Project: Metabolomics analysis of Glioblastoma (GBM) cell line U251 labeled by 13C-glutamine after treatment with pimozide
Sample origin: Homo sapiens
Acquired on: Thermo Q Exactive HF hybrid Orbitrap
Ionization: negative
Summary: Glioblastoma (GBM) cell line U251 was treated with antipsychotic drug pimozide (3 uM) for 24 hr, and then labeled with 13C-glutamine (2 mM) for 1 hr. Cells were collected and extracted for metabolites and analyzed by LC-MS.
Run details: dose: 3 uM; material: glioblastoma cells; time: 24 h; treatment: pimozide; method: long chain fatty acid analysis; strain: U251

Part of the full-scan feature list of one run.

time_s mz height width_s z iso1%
356 305.023 1.3e5 51 - -
356 271.155 9.1e4 4 - -
356 257.139 7.5e4 2 - -
356 497.201 6.1e4 10 - -
356 183.006 5.6e4 3 - -
356 223.001 1.0e5 88 - -
356 267.008 9.9e4 113 - -
357 368.999 9.2e4 42 - -
357 269.004 8.4e4 32 - -
357 401.042 5.7e4 6 - -
357 285.125 2.7e5 5 1 13
357 289.010 1.1e5 40 - -
357 211.037 6.6e4 1 - -
357 327.146 5.6e4 7 - -
357 301.166 7.0e4 3 - -
357 373.010 2.1e5 47 - -
357 198.906 5.9e4 4 - -
358 358.195 7.4e4 2 - -
358 287.032 7.6e4 2 - -
358 398.221 9.9e4 4 - -
358 199.098 7.2e4 6 - -
358 357.192 3.5e5 4 - -
358 272.998 7.6e4 3 - -
358 264.992 1.1e5 215 - -
358 271.020 6.1e4 2 - -
358 303.027 5.6e4 16 - -
358 335.014 7.3e4 27 - -
359 215.165 6.5e4 4 - -
359 259.118 6.3e4 3 - -
359 397.218 3.5e5 5 - -
359 269.140 1.2e5 12 - -
359 349.012 7.2e4 3 - -
359 197.004 6.0e4 2 - -
359 212.658 7.1e4 1 - -
359 295.001 6.8e4 168 - -
359 239.014 6.2e4 2 - -
359 358.995 1.4e5 72 - -
359 281.004 7.5e4 154 - -
359 326.989 1.1e5 29 - -
359 449.005 5.7e4 1 - -
